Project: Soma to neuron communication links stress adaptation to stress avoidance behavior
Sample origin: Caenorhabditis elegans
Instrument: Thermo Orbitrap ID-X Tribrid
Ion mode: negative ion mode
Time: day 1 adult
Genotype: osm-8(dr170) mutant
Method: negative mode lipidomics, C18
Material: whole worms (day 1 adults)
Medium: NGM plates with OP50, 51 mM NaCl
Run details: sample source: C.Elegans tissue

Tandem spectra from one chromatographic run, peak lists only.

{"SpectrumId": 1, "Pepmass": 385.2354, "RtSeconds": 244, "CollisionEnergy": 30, "peaks": {"54.0935": 10, "59.0137": 20, "71.5207": 13, "87.0087": 13, "155.6639": 10, "303.2326": 100}}

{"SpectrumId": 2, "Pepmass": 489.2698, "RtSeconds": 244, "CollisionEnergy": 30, "peaks": {"59.0138": 100, "281.2487": 29}}

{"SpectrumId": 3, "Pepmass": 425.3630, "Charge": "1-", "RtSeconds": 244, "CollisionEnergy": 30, "peaks": {"61.9881": 20, "68.0882": 20, "262.2698": 18, "425.3604": 100}}

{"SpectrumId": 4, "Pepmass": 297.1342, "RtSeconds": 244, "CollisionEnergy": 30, "peaks": {"215.0940": 100, "297.1342": 90}}

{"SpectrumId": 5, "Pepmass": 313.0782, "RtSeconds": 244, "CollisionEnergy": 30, "peaks": {"59.0138": 100, "91.0220": 64, "110.9492": 26, "269.1739": 31}}

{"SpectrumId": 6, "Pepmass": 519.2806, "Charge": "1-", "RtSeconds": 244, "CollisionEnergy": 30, "peaks": {"59.0138": 100, "97.0665": 42, "195.0751": 46, "234.0176": 48, "441.9239": 55, "455.0482": 49, "494.1848": 58}}

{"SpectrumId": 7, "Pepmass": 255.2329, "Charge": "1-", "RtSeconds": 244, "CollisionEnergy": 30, "peaks": {"255.1614": 1, "255.1997": 5, "255.2327": 100, "255.2868": 1, "255.3036": 1}}

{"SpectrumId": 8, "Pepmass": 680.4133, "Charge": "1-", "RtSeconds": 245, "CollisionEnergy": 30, "peaks": {"81.9307": 34, "109.0659": 100, "113.0538": 30, "115.0403": 91, "152.9485": 33, "153.0570": 38, "205.8945": 33, "269.2498": 90, "283.2636": 49, "304.2353": 38, "480.1741": 33, "532.6216": 37, "620.3400": 36}}

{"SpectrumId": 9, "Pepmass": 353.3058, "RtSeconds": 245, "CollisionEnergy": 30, "peaks": {"102.9121": 10, "209.2617": 10, "292.9707": 9, "353.3088": 100}}

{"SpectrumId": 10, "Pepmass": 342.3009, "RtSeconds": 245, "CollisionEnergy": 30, "peaks": {"59.0136": 100, "70.0296": 90, "110.9549": 47, "112.9853": 65, "154.1971": 53, "342.3056": 80}}

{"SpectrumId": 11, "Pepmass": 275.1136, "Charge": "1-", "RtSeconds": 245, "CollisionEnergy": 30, "peaks": {"59.0138": 100, "99.0458": 54, "143.0719": 93, "275.1165": 56}}

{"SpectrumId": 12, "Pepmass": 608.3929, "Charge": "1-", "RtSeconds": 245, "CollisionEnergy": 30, "peaks": {"173.1454": 24, "250.9806": 24, "309.2795": 100, "534.3611": 48}}

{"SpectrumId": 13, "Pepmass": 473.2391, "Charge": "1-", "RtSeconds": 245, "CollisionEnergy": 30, "peaks": {"59.0140": 100, "112.9863": 24, "197.8894": 28}}

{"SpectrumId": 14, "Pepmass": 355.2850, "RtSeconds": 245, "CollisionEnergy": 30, "peaks": {"59.0139": 100, "210.2085": 42, "335.7785": 44, "355.2798": 82}}

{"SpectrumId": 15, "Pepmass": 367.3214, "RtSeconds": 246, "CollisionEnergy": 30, "peaks": {"209.9894": 100, "358.7205": 93}}

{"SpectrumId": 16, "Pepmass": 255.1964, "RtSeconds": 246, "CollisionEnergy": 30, "peaks": {"255.1615": 1, "255.2012": 4, "255.2328": 100}}

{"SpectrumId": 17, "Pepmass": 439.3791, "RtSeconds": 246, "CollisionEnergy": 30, "peaks": {"181.2109": 21, "365.3148": 19, "381.3398": 32, "395.3000": 23, "439.3824": 100}}

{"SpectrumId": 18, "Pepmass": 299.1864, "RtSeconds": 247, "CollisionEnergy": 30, "peaks": {"59.0139": 100, "71.0131": 40, "87.0088": 84, "110.0556": 35, "217.0038": 82, "260.0274": 39}}

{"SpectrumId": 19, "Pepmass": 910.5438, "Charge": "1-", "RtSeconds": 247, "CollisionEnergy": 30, "peaks": {"106.9971": 20, "113.0605": 24, "279.2311": 36, "281.2505": 100, "347.1895": 24, "373.7853": 21, "428.3883": 23, "836.5046": 71}}

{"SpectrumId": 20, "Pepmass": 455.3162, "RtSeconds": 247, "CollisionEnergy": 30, "peaks": {"59.0136": 45, "61.0525": 21, "344.2397": 18, "395.3565": 25, "421.3685": 54, "437.3649": 100, "455.3152": 32}}

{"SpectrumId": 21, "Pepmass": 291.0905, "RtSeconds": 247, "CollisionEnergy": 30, "peaks": {"59.0137": 45, "61.9885": 56, "143.1855": 26, "146.1183": 30, "234.0357": 31, "291.0921": 100}}

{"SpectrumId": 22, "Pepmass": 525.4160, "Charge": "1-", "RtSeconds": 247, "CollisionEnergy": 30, "peaks": {"59.0140": 84, "61.9883": 97, "353.0352": 100, "465.4321": 79}}

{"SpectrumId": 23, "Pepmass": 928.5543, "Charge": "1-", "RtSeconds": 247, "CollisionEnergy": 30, "peaks": {"100.7643": 33, "107.8055": 35, "164.1987": 32, "241.0123": 37, "281.2505": 100}}

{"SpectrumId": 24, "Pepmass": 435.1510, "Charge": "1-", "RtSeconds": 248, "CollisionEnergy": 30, "peaks": {"59.0138": 17, "82.0048": 5, "255.2341": 16, "273.0406": 5, "435.1508": 100}}

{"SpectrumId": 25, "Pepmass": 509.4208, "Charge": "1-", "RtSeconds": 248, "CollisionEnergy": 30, "peaks": {"59.0135": 7, "61.9885": 9, "83.0302": 7, "170.1655": 8, "425.0742": 15, "491.4095": 9, "493.1421": 17, "509.4226": 100}}

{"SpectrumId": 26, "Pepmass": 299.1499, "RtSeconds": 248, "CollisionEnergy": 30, "peaks": {"59.0139": 61, "87.0089": 32, "113.0607": 37, "177.1793": 34, "191.0855": 29, "217.0037": 100, "217.8545": 29, "281.2129": 46, "299.1480": 85}}

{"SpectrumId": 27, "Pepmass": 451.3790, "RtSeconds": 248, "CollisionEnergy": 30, "peaks": {"53.0569": 12, "61.9881": 13, "97.0661": 16, "451.3822": 100}}

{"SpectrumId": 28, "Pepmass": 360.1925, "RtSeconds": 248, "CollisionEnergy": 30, "peaks": {"59.0138": 100, "70.9240": 44, "163.1186": 45}}

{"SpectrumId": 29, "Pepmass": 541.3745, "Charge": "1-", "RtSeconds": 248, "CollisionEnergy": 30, "peaks": {"59.0136": 68, "61.9886": 72, "94.0856": 48, "109.9866": 44, "199.1694": 100, "215.9747": 49, "267.8398": 48, "538.5802": 49}}

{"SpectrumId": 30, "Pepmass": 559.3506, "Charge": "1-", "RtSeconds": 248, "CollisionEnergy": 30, "peaks": {"61.9882": 6, "157.8125": 5, "196.0383": 8, "236.8576": 5, "283.2646": 100, "283.3015": 10, "480.3073": 44}}

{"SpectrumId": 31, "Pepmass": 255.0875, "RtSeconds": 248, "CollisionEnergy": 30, "peaks": {"255.2011": 4, "255.2329": 100, "255.3012": 1}}

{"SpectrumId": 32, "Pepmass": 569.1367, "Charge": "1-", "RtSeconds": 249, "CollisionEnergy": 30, "peaks": {"153.0564": 14, "260.3138": 6, "281.2473": 7, "284.9766": 9, "353.0360": 49, "421.0957": 8, "451.6909": 7, "553.1068": 7, "569.1371": 100}}

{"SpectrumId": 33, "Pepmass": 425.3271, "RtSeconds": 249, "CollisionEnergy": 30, "peaks": {"61.9883": 100, "248.0068": 93}}

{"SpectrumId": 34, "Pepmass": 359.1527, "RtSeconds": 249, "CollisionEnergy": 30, "peaks": {"59.0139": 100, "103.0882": 14, "114.0477": 14, "246.0912": 13, "339.9336": 14, "359.1552": 31}}

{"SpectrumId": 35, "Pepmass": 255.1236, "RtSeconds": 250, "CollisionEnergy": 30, "peaks": {"255.1613": 1, "255.2008": 4, "255.2329": 100}}

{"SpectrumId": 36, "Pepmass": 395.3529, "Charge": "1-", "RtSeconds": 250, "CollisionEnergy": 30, "peaks": {"81.8691": 98, "103.0993": 93, "128.9674": 79, "139.8412": 79, "183.0120": 100, "215.9268": 100}}

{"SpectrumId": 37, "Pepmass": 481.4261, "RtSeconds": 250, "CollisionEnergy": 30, "peaks": {"196.0389": 14, "283.2646": 30, "284.2675": 100, "481.4304": 32}}

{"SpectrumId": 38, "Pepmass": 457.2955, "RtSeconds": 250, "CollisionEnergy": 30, "peaks": {"59.0139": 32, "110.9063": 13, "112.9862": 14, "221.1547": 100, "281.2130": 11}}

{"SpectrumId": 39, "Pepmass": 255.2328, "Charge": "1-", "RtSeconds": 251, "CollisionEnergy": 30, "peaks": {"255.1615": 1, "255.2002": 4, "255.2328": 100, "255.2871": 1, "255.3034": 1}}

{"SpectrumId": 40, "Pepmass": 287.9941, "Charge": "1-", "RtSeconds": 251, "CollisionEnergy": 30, "peaks": {"59.0138": 100, "185.9636": 7, "203.9741": 9, "227.9737": 14}}

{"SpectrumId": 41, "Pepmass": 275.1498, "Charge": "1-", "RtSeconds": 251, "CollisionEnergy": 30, "peaks": {"59.0139": 100, "99.0454": 36, "143.0721": 35, "265.2527": 29, "275.1533": 86}}

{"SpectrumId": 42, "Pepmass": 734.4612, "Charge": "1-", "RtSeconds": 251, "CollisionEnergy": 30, "peaks": {"157.0869": 100, "295.2647": 51, "547.5640": 12, "660.4327": 19, "691.4404": 12}}

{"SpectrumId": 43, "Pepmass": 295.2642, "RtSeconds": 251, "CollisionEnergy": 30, "peaks": {"100.0746": 9, "295.2639": 100}}

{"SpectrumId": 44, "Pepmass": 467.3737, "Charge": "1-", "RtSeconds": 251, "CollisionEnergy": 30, "peaks": {"59.0139": 35, "61.9885": 38, "73.0214": 20, "161.8606": 19, "178.9084": 19, "467.3714": 100}}

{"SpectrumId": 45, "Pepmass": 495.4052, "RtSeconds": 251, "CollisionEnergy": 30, "peaks": {"59.0140": 70, "61.9884": 31, "180.8287": 19, "376.1176": 22, "495.4044": 100}}

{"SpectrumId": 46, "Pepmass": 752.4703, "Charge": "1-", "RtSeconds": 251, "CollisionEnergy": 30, "peaks": {"115.0404": 100, "162.9664": 25, "221.2588": 23, "295.2631": 48, "538.5364": 24, "678.4318": 29}}

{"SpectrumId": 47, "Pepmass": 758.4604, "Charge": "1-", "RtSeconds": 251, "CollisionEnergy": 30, "peaks": {"90.0812": 57, "110.1517": 45, "137.0973": 46, "181.0873": 72, "295.2656": 100}}

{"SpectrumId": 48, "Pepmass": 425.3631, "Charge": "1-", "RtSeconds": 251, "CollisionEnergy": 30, "peaks": {"59.0140": 78, "190.9618": 72, "241.7744": 79, "407.3514": 100}}

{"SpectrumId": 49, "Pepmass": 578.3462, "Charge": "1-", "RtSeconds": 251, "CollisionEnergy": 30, "peaks": {"61.9883": 54, "115.0402": 100, "180.4433": 22, "283.2647": 39, "438.5939": 29}}

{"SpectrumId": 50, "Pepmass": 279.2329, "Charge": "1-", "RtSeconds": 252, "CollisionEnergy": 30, "peaks": {"279.1532": 1, "279.1688": 1, "279.2330": 100, "279.3138": 1}}

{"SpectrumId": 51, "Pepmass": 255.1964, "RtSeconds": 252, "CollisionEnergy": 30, "peaks": {"255.1615": 1, "255.2010": 4, "255.2328": 100, "255.3035": 1}}

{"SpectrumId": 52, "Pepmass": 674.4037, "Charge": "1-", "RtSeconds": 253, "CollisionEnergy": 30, "peaks": {"97.0627": 34, "149.0970": 77, "193.0874": 50, "200.0556": 35, "283.2649": 100, "674.3970": 72}}

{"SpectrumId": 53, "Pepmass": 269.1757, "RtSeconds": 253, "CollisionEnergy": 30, "peaks": {"73.8941": 55, "269.1770": 100}}

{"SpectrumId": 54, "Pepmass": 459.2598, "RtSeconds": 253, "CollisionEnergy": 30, "peaks": {"59.0139": 87, "83.0867": 29, "87.0088": 39, "113.0610": 34, "245.7258": 33, "279.2332": 100}}

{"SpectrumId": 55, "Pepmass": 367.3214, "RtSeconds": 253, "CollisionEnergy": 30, "peaks": {"366.2942": 23, "367.0892": 28, "367.2306": 37, "367.3266": 100}}

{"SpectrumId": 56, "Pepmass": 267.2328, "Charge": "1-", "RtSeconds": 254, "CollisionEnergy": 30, "peaks": {"124.4875": 4, "267.2327": 100}}

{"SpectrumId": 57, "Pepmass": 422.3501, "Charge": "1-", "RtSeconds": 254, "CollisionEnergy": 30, "peaks": {"59.0139": 100, "61.9885": 10, "77.0296": 5, "249.0342": 5}}

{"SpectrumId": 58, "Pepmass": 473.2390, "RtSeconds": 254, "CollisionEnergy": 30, "peaks": {"59.0139": 100, "87.0092": 35, "413.2076": 26}}

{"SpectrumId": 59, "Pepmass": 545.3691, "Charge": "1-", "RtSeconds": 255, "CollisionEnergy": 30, "peaks": {"59.0139": 100, "61.9885": 48, "87.0090": 43, "96.4414": 45, "102.7755": 40}}

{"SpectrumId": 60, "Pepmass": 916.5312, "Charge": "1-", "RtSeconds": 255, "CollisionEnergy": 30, "peaks": {"112.2146": 29, "168.0445": 34, "257.3339": 34, "301.2180": 100, "377.3160": 33, "392.5328": 37}}
